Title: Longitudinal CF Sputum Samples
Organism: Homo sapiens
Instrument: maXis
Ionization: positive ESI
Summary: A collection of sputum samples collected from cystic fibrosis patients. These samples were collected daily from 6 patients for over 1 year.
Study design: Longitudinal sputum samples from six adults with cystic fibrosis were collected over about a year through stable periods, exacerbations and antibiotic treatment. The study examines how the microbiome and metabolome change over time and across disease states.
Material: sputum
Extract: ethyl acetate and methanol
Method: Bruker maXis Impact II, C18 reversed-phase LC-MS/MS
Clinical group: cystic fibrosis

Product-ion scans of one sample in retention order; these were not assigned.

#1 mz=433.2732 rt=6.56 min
83.094;0.096|88.021;0.118|116.015;0.177|116.052;0.086|137.136;0.109|144.013;0.177|162.022;0.250|164.016;0.084|190.997;0.084|198.221;0.098|226.250;0.087|267.214;0.253|270.235;0.088|284.244;1.000|285.241;0.308|286.240;0.097|294.823;0.086|313.191;0.087|357.827;0.085|363.902;0.099|370.257;0.112|387.262;0.281

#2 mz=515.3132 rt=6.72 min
104.106;0.319|146.980;0.053|184.075;0.034|240.111;0.047|313.270;0.086|313.300;0.030|314.277;0.026|322.918;0.025|339.288;0.073|390.450;0.035|456.238;0.025|459.248;1.000|459.359;0.026|459.827;0.027|460.242;0.067|460.447;0.030|475.108;0.035|478.329;0.159|485.770;0.041|486.770;0.028|513.686;0.029|515.311;0.183

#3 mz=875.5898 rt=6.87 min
104.105;0.034|129.100;0.029|184.076;0.043|185.082;0.029|198.053;0.029|229.126;0.026|266.287;0.077|277.159;0.028|284.294;0.101|364.253;0.031|395.250;0.105|420.287;0.083|421.286;0.046|438.297;1.000|439.298;0.282|440.306;0.066|482.259;0.033|504.333;0.027|657.843;0.027|674.402;0.030|742.820;0.026|796.307;0.026

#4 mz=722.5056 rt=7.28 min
121.067;0.040|133.086;0.095|184.074;1.000|184.126;0.028|185.077;0.063|194.085;0.028|247.206;0.105|248.206;0.035|265.161;0.028|283.049;0.024|291.231;0.102|384.329;0.025|400.839;0.028|457.781;0.024|474.561;0.026|538.349;0.035|542.484;0.055|574.390;0.027|600.262;0.023|706.458;0.028|720.593;0.034|722.499;0.047

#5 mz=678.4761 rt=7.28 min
133.086;0.328|149.100;0.079|165.090;0.193|184.037;0.077|184.075;1.000|191.160;0.076|197.050;0.084|211.123;0.070|246.193;0.077|247.207;0.446|277.162;0.068|291.233;0.592|323.181;0.070|397.291;0.071|471.797;0.074|477.774;0.085|506.196;0.070|549.121;0.081|569.175;0.074|641.143;0.074|661.441;0.070|661.485;0.074

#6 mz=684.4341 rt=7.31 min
133.083;0.080|138.058;0.088|184.072;0.085|248.057;0.080|275.023;0.079|298.115;0.088|335.243;0.101|357.143;0.108|381.149;0.081|381.246;0.072|386.707;0.077|427.338;0.090|439.198;0.078|467.059;0.074|469.922;0.076|504.375;0.073|537.233;0.102|542.793;0.073|631.584;0.078|636.904;0.080|682.406;0.187|684.435;1.000

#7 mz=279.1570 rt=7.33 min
118.919;0.091|120.936;0.052|121.029;0.500|130.065;0.054|136.931;0.123|145.088;0.070|149.024;1.000|150.026;0.272|154.942;0.099|156.983;0.070|161.097;0.076|162.902;0.053|167.034;0.066|172.954;0.252|174.982;0.067|181.071;0.052|186.994;0.043|190.962;0.258|194.972;0.042|195.904;0.043|200.013;0.045|210.968;0.072

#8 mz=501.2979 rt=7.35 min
120.968;0.035|145.992;0.021|195.005;0.023|308.145;0.022|341.305;0.101|361.273;0.033|364.979;0.021|379.275;0.021|443.255;0.157|459.216;0.021|461.263;1.000|462.271;0.051|477.226;0.036|481.763;0.023|495.231;0.047

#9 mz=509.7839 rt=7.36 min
81.069;0.057|95.088;0.055|140.067;0.053|167.142;0.051|221.118;0.050|269.982;0.146|294.288;0.070|339.288;0.215|340.291;0.076|341.307;0.329|342.315;0.050|348.947;0.049|367.320;1.000|368.323;0.260|368.360;0.053|369.337;0.123|371.271;0.048|405.970;0.048|419.488;0.050|442.482;0.057|464.263;0.081|507.331;0.064

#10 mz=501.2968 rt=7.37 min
111.079;0.048|120.966;0.047|164.004;0.044|223.095;0.074|225.077;0.045|330.220;0.046|341.301;0.219|342.305;0.041|345.074;0.045|360.208;0.048|361.269;0.084|373.316;0.066|381.035;0.058|395.679;0.074|415.100;0.050|441.200;0.061|443.172;0.047|443.251;0.235|461.262;1.000|461.365;0.059|462.264;0.160|494.773;0.045

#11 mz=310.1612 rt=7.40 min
104.106;0.153|131.004;0.108|164.988;0.113|170.911;0.104|184.073;0.181|185.081;0.184|195.943;0.133|196.931;0.177|212.954;0.123|213.956;0.479|214.936;0.236|237.991;0.303|240.098;0.266|240.956;0.113|244.024;0.167|252.954;0.465|256.002;1.000|270.972;0.106|271.987;0.106|274.012;0.571|275.015;0.104|294.114;0.108

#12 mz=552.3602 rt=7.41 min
86.097;0.033|104.106;0.120|116.962;0.029|125.000;0.060|163.012;0.030|184.074;1.000|185.076;0.039|188.066;0.037|256.000;0.044|268.296;0.029|274.029;0.031|283.116;0.032|310.287;0.029|372.166;0.030|402.069;0.037|417.009;0.027|478.327;0.033|506.353;0.034|522.255;0.032|540.315;0.039|550.374;0.035|552.357;0.401

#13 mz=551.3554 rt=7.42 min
86.094;0.042|104.109;0.046|125.001;0.115|148.000;0.042|163.021;0.048|184.072;1.000|185.076;0.113|185.100;0.042|197.060;0.052|242.116;0.047|298.147;0.042|367.329;0.042|405.292;0.046|409.311;0.052|442.050;0.050|467.140;0.045|506.356;0.066|507.360;0.053|511.271;0.053|520.257;0.043|526.379;0.044|551.353;0.828

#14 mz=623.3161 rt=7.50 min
95.087;0.191|104.110;0.377|111.043;0.234|145.074;0.283|177.020;0.196|184.072;0.308|254.015;0.185|283.016;0.641|323.959;0.228|333.955;0.362|341.307;0.311|415.975;0.213|443.258;0.415|455.988;0.217|475.978;0.223|477.990;0.464|487.277;0.358|536.507;0.257|540.003;0.723|541.010;0.228|558.026;0.313|623.307;1.000

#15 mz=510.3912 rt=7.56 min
86.093;0.059|95.087;0.038|98.987;0.051|104.108;0.676|105.109;0.058|124.936;0.121|125.000;0.212|143.002;0.040|166.059;0.086|182.979;0.046|184.071;1.000|185.075;0.052|192.073;0.038|248.242;0.047|296.984;0.052|330.097;0.042|367.321;0.040|368.320;0.087|449.248;0.152|450.240;0.089|492.372;0.043|510.388;0.530

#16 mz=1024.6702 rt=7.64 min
184.074;0.197|264.271;0.137|282.299;0.065|491.514;0.088|491.766;0.079|502.490;0.081|503.510;0.089|505.340;0.060|520.508;1.000|521.503;0.167|522.528;0.073|538.518;0.121|599.357;0.063|669.899;0.073|682.572;0.063|699.340;0.087|709.933;0.071|758.897;0.066|869.173;0.063|993.097;0.087|1006.670;0.060|1007.048;0.062

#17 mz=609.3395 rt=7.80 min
129.052;0.037|159.063;0.027|161.958;0.032|204.082;0.028|211.103;0.026|235.128;0.044|264.268;0.068|283.991;0.027|304.191;0.029|312.289;0.031|329.708;0.040|390.225;0.030|398.762;0.034|409.836;0.034|449.286;0.025|450.808;0.037|475.158;0.043|483.728;0.032|503.211;0.030|568.324;0.030|575.369;0.031|609.337;1.000

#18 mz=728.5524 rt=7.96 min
104.106;0.041|146.981;0.029|184.073;1.000|185.077;0.036|337.273;0.192|338.275;0.053|339.292;0.039|365.300;0.026|466.323;0.039|542.492;0.060|543.488;0.050|544.503;0.060|585.523;0.136|587.543;0.046|589.556;0.031|616.214;0.027|662.497;0.024|666.485;0.057|667.484;0.027|685.435;0.028|725.546;0.062|726.558;0.034

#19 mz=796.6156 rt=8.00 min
124.999;0.036|126.055;0.031|175.096;0.032|183.898;0.032|184.073;1.000|185.101;0.035|204.090;0.124|367.141;0.044|401.996;0.030|447.026;0.034|464.370;0.030|504.338;0.039|536.487;0.070|655.567;0.074|740.563;0.041|772.104;0.033|780.518;0.035|782.565;0.034|792.595;0.107|793.596;0.032|794.599;0.339|796.617;0.210

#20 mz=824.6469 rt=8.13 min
86.097;0.065|146.978;0.057|184.073;1.000|185.073;0.109|194.084;0.053|269.082;0.058|280.893;0.054|319.181;0.093|383.669;0.049|388.230;0.047|415.885;0.052|450.304;0.082|478.330;0.233|510.763;0.049|552.498;0.050|568.237;0.067|752.072;0.048|763.552;0.050|768.582;0.063|777.465;0.053|821.536;0.062|822.632;0.051

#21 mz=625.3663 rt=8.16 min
144.069;0.068|204.085;0.082|217.031;0.057|251.128;0.050|264.271;0.114|265.254;0.072|267.124;0.059|287.167;0.060|324.334;0.048|347.097;0.074|371.280;0.076|393.296;0.053|406.117;0.063|443.250;0.097|443.340;0.055|504.361;0.071|580.878;0.052|616.864;0.081|622.028;1.000|623.034;0.243|623.313;0.087|623.532;0.054

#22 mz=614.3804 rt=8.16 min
126.051;0.053|135.114;0.053|138.056;1.000|139.058;0.137|140.064;0.067|144.065;0.061|168.066;0.279|186.078;0.254|189.065;0.058|204.084;0.541|204.116;0.071|234.123;0.063|264.267;0.865|265.267;0.130|282.287;0.141|311.198;0.053|366.143;0.162|502.494;0.192|503.508;0.100|520.508;0.433|521.510;0.322|577.515;0.055

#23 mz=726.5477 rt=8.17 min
146.982;0.277|167.145;0.117|184.073;1.000|185.078;0.158|337.272;0.994|338.277;0.128|339.285;0.131|351.992;0.120|359.168;0.114|363.287;0.130|392.288;0.171|540.476;0.146|542.488;0.607|543.486;0.135|545.449;0.175|585.520;0.267|666.492;0.725|667.495;0.189|668.492;0.283|669.432;0.193|669.489;0.141|726.551;0.321

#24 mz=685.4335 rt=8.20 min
137.096;0.064|178.116;0.091|184.073;0.164|215.127;0.086|303.966;0.100|315.002;0.065|321.158;0.066|334.132;0.082|375.365;0.076|407.193;0.082|446.342;0.083|459.181;0.063|493.108;0.066|543.200;0.068|552.339;0.066|574.518;0.065|607.827;0.075|608.392;0.060|649.558;0.084|664.034;0.101|665.456;0.075|685.437;1.000

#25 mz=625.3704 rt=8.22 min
137.132;0.056|168.086;0.081|184.078;0.057|264.268;0.170|274.233;0.049|276.120;0.049|282.272;0.050|310.132;0.053|311.157;0.053|322.099;0.056|363.307;0.056|366.152;0.057|406.138;0.065|504.509;0.066|518.528;0.051|521.303;0.048|524.482;0.057|540.084;0.047|554.042;0.045|622.027;1.000|623.037;0.252|623.308;0.070

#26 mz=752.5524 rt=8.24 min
113.099;0.097|146.985;0.161|149.101;0.106|184.074;1.000|185.078;0.189|294.295;0.094|337.284;0.108|339.284;0.101|361.281;0.205|363.280;0.143|387.300;0.101|393.289;0.110|478.331;0.110|573.491;0.139|611.551;0.156|612.558;0.188|694.502;0.168|695.457;0.239|695.507;0.095|697.473;0.195|709.504;0.142|748.600;0.111

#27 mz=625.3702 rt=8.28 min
168.069;0.100|184.070;0.142|252.264;0.078|264.266;0.202|288.914;0.065|289.162;0.060|426.211;0.057|442.324;0.055|459.279;0.062|500.239;0.072|502.504;0.076|516.396;0.065|518.507;0.074|526.315;0.056|548.555;0.058|559.386;0.058|586.174;0.058|616.358;0.057|616.852;0.065|622.029;1.000|623.027;0.192|625.379;0.129

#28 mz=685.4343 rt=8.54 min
123.035;0.026|138.053;0.072|168.065;0.036|184.073;0.169|186.069;0.030|204.091;0.060|246.148;0.024|264.272;0.027|282.279;0.043|284.090;0.030|299.124;0.025|342.309;0.029|366.142;0.044|496.265;0.031|497.297;0.031|503.408;0.026|509.282;0.043|520.526;0.029|525.330;0.026|609.386;0.030|665.463;0.031|685.434;1.000

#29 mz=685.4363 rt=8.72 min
86.102;0.027|125.000;0.039|184.073;1.000|186.071;0.024|302.995;0.022|317.211;0.021|553.337;0.026|603.435;0.033|685.436;0.339

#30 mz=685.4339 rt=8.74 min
125.005;0.031|145.057;0.022|184.073;1.000|203.110;0.025|247.243;0.021|343.330;0.024|496.257;0.021|552.336;0.025|610.443;0.024|685.433;0.342

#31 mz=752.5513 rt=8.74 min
121.100;0.147|146.980;0.208|184.074;1.000|185.072;0.145|265.250;0.143|363.287;0.401|364.257;0.219|385.279;0.149|387.286;0.191|392.293;0.138|573.484;0.198|609.533;0.164|611.535;0.400|612.554;0.176|613.548;0.231|696.480;0.158|697.478;0.597|748.585;0.153|749.613;0.137|750.533;0.137|750.627;0.147|752.548;0.146

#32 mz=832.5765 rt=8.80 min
99.048;0.078|168.119;0.103|184.073;1.000|205.086;0.073|293.165;0.068|299.060;0.071|384.221;0.074|387.293;0.070|414.313;0.068|478.319;0.121|549.913;0.074|551.502;0.097|552.255;0.077|557.409;0.069|625.452;0.080|769.497;0.081|771.496;0.070|773.502;0.084|774.583;0.073|830.062;0.089|830.645;0.079|832.578;0.182

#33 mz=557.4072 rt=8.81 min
86.095;0.088|134.088;0.106|176.003;0.089|195.094;0.070|223.100;0.078|292.149;0.073|311.297;0.078|356.067;0.070|379.031;0.070|381.192;0.069|389.344;0.054|403.362;0.061|454.174;0.056|457.413;0.058|463.248;0.060|471.184;0.057|478.329;0.121|498.372;0.064|539.388;0.087|540.404;0.086|541.406;0.072|557.404;1.000

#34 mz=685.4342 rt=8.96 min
123.082;0.017|184.074;0.197|189.166;0.020|222.159;0.018|297.163;0.015|298.061;0.016|330.177;0.019|489.174;0.028|496.280;0.042|497.268;0.028|552.292;0.017|552.351;0.034|553.333;0.023|554.371;0.019|574.213;0.021|575.447;0.022|608.420;0.028|609.405;0.015|665.461;0.022|682.559;0.015|683.361;0.015|685.435;1.000

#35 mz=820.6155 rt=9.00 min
104.113;0.025|146.982;0.036|184.073;1.000|185.076;0.093|186.073;0.027|268.020;0.026|305.969;0.021|611.544;0.022|613.546;0.020|636.550;0.021|666.505;0.021|756.553;0.038|758.508;0.022|759.519;0.072|760.527;0.027|761.541;0.047|762.562;0.038|763.484;0.024|764.486;0.022|818.600;0.105|820.614;0.118

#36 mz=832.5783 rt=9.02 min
120.959;0.074|123.039;0.085|184.072;1.000|189.125;0.076|241.246;0.089|262.250;0.235|460.480;0.075|472.455;0.108|478.326;0.078|490.466;0.271|491.466;0.105|573.492;0.099|629.456;0.085|646.493;0.073|647.496;0.122|697.476;0.070|768.581;0.076|770.596;0.074|773.506;0.229|774.561;0.069|829.050;0.078|832.579;0.294

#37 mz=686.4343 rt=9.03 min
184.073;1.000|221.260;0.044|246.113;0.068|253.267;0.049|257.040;0.052|283.268;0.038|305.125;0.035|305.163;0.045|311.328;0.041|318.080;0.046|323.084;0.037|328.224;0.040|357.299;0.045|363.360;0.050|386.189;0.062|469.146;0.041|490.377;0.035|597.954;0.041|609.380;0.054|683.436;0.039|684.524;0.038|686.440;0.524

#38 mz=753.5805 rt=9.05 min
146.981;0.306|164.989;0.054|184.073;0.648|361.274;0.059|363.285;0.094|387.290;0.064|549.483;0.074|551.504;0.106|571.465;0.073|572.477;0.051|573.484;0.298|574.487;0.144|611.556;0.061|613.555;0.055|693.448;0.068|694.505;0.065|695.460;0.293|696.463;0.207|697.475;1.000|698.478;0.310|750.540;0.080|753.583;0.168

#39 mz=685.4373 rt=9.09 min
124.994;0.040|184.073;0.287|187.112;0.031|196.107;0.038|201.058;0.038|317.222;0.037|339.215;0.045|350.315;0.042|357.219;0.054|358.236;0.040|359.254;0.038|384.142;0.044|497.232;0.030|552.334;0.063|553.327;0.047|609.381;0.029|624.362;0.029|638.371;0.031|643.584;0.043|665.457;0.056|683.431;0.089|685.434;1.000

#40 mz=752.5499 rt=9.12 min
86.097;0.097|146.982;0.945|184.073;1.000|185.074;0.207|337.274;0.106|338.268;0.076|363.288;0.137|385.281;0.145|386.275;0.116|387.288;0.147|441.237;0.115|549.489;0.121|551.502;0.332|570.521;0.143|571.463;0.275|572.468;0.136|573.483;0.350|611.538;0.104|694.503;0.112|695.455;0.249|696.466;0.124|697.471;0.449

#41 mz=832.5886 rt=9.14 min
121.108;0.082|184.073;1.000|185.077;0.069|241.155;0.084|283.112;0.103|287.015;0.077|503.105;0.059|565.607;0.067|628.519;0.057|649.504;0.172|649.559;0.056|650.530;0.061|651.570;0.099|771.490;0.073|772.491;0.117|772.587;0.059|773.511;0.144|774.503;0.073|774.583;0.147|797.008;0.061|830.567;0.111|830.641;0.064

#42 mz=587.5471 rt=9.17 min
81.070;0.095|96.092;0.121|125.953;0.073|135.079;0.068|145.064;0.080|177.167;0.049|184.071;0.053|185.078;0.078|237.112;0.060|291.235;0.059|311.157;0.069|313.132;0.072|335.170;0.057|344.203;0.060|412.052;0.067|434.074;0.072|478.324;0.118|485.282;0.055|504.320;0.049|506.360;0.063|533.139;0.055|587.548;1.000

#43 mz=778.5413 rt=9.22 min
86.098;0.050|146.982;0.501|164.993;0.058|184.074;1.000|185.074;0.101|385.274;0.090|386.273;0.103|387.290;0.049|389.303;0.111|467.256;0.039|478.324;0.059|575.507;0.158|576.503;0.049|577.517;0.145|597.488;0.381|598.493;0.105|599.500;0.385|719.464;0.037|721.480;0.503|722.483;0.196|723.489;0.314|724.497;0.041

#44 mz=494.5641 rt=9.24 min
123.039;0.096|124.999;0.071|141.132;0.086|181.055;0.075|258.160;0.052|277.139;0.061|322.355;0.075|347.233;0.088|494.565;1.000

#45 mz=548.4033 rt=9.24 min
101.108;0.073|109.104;0.139|133.093;0.067|173.021;0.113|184.074;0.067|185.076;0.101|191.068;0.075|191.089;0.066|195.102;0.070|206.155;0.064|341.295;0.070|376.398;0.365|377.394;0.100|394.404;0.155|460.245;0.070|461.259;0.108|474.365;0.161|530.398;0.248|531.393;0.078|545.841;0.075|546.358;0.066|548.404;1.000

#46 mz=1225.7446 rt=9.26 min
168.069;0.082|169.069;0.076|170.072;0.086|204.087;0.087|366.137;1.000|367.140;0.157|394.190;0.069|497.339;0.075|518.503;0.128|536.488;0.067|617.274;0.069|681.548;0.069|691.277;0.068|756.541;0.078|779.533;0.074|780.561;0.103|783.545;0.097|810.587;0.109|811.633;0.138|826.639;0.113|860.604;0.086|927.648;0.092

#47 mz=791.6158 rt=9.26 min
184.073;1.000|185.077;0.076|186.080;0.029|787.608;0.065|788.615;0.314|789.616;0.219

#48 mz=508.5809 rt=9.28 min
111.043;0.082|157.084;0.084|207.210;0.058|256.315;0.061|282.315;0.060|367.273;0.078|367.319;0.054|368.355;0.062|465.271;0.059|506.558;0.173|508.580;1.000

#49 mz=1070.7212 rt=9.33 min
184.081;0.057|307.159;0.039|318.301;0.040|561.540;0.056|566.549;0.125|584.560;1.000|585.562;0.413|586.570;0.118|607.403;0.040|720.574;0.047|735.567;0.071|754.518;0.074|756.538;0.052|757.558;0.108|758.576;0.073|780.609;0.052|782.559;0.090|783.574;0.080|795.615;0.081|832.616;0.048|854.521;0.047|909.666;0.039

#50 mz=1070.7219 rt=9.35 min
221.197;0.064|282.276;0.040|300.287;0.041|496.369;0.042|550.538;0.049|566.555;0.256|584.561;1.000|585.568;0.399|586.598;0.057|587.566;0.068|754.528;0.066|756.552;0.074|757.554;0.047|759.521;0.050|780.550;0.067|782.560;0.069|783.563;0.088|787.609;0.039|793.620;0.055|806.566;0.065|858.575;0.047|908.654;0.093

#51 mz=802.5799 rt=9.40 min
146.976;0.075|164.990;0.052|184.073;1.000|184.943;0.025|185.076;0.091|204.085;0.026|253.163;0.029|263.246;0.026|361.272;0.050|478.324;0.028|503.347;0.031|504.357;0.039|601.504;0.041|621.486;0.101|622.499;0.032|623.492;0.062|660.540;0.033|745.484;0.046|747.498;0.058|798.635;0.043|799.640;0.086|800.662;0.040

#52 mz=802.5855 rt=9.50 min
81.071;0.023|146.982;0.174|162.954;0.032|184.073;1.000|185.080;0.077|186.075;0.046|214.144;0.023|321.251;0.024|385.271;0.035|413.239;0.025|599.512;0.034|621.487;0.047|622.649;0.024|623.499;0.159|623.730;0.024|745.472;0.040|746.474;0.031|747.494;0.113|748.514;0.042|798.640;0.043|799.647;0.074|802.576;0.048

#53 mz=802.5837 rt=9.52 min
146.981;0.090|164.994;0.031|184.073;1.000|185.078;0.086|186.076;0.038|385.274;0.053|386.270;0.042|389.314;0.028|504.353;0.037|601.518;0.049|621.484;0.044|622.483;0.027|623.502;0.206|624.496;0.031|745.490;0.036|746.478;0.039|747.497;0.171|748.498;0.039|798.645;0.059|799.631;0.063|800.634;0.054|802.579;0.032

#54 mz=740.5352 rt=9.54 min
184.073;1.000|185.077;0.130|186.076;0.074|361.271;0.142|362.279;0.047|378.278;0.060|379.273;0.021|599.509;0.049|600.504;0.042|601.518;0.120|666.483;0.041|680.493;0.032|681.494;0.027|683.489;0.051|725.555;0.057|726.572;0.039|734.587;0.034|736.577;0.115|737.576;0.074|738.543;0.023|738.584;0.039|740.542;0.040

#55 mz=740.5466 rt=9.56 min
184.073;1.000|185.075;0.109|186.076;0.087|361.274;0.178|362.278;0.107|378.277;0.046|597.519;0.034|599.506;0.087|600.515;0.035|601.519;0.252|602.520;0.054|603.526;0.052|666.477;0.043|680.497;0.037|683.470;0.037|683.509;0.036|703.585;0.050|725.549;0.122|726.554;0.057|736.574;0.181|737.583;0.104|738.543;0.039

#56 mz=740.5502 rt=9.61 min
86.098;0.042|184.073;1.000|185.076;0.132|186.082;0.055|361.272;0.206|378.279;0.102|379.285;0.026|599.501;0.077|601.517;0.281|602.520;0.047|666.478;0.035|681.498;0.025|682.476;0.035|683.495;0.062|684.501;0.034|703.566;0.072|725.550;0.082|726.564;0.038|736.573;0.161|737.584;0.131|738.569;0.037|740.553;0.072

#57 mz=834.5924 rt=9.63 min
146.981;0.073|184.074;0.367|236.237;0.858|237.241;0.090|254.248;0.171|264.268;0.517|265.272;0.207|282.276;0.107|474.467;0.194|475.468;0.097|476.484;0.065|492.474;1.000|493.479;0.530|494.490;0.138|649.508;0.092|653.550;0.077|773.507;0.118|777.540;0.064|816.581;0.221|817.591;0.140|832.581;0.189|834.585;0.096

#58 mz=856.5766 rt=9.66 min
87.101;0.028|95.090;0.031|146.976;0.038|184.071;0.168|211.135;0.030|221.227;0.026|274.125;0.026|293.158;0.024|297.133;0.033|361.280;0.029|434.231;0.028|504.332;0.027|504.478;0.034|602.517;0.026|685.484;0.034|724.504;0.022|757.616;0.027|795.539;0.026|801.541;0.034|844.608;0.024|854.615;0.048|856.576;1.000

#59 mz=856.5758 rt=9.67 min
120.104;0.045|181.088;0.053|184.072;0.276|225.193;0.047|230.154;0.036|341.295;0.039|347.116;0.056|516.474;0.034|521.247;0.035|579.268;0.037|673.630;0.034|675.526;0.077|729.463;0.034|788.562;0.063|792.597;0.036|799.518;0.051|818.605;0.044|836.567;0.055|856.579;1.000

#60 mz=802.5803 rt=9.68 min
86.095;0.053|146.981;0.132|184.072;1.000|185.076;0.118|236.157;0.031|385.270;0.063|386.270;0.030|465.245;0.025|599.529;0.032|601.513;0.066|621.490;0.063|623.494;0.296|624.505;0.040|745.467;0.056|747.492;0.244|748.495;0.026|798.635;0.073|799.538;0.036|799.647;0.072|800.551;0.035|800.638;0.041|802.590;0.044
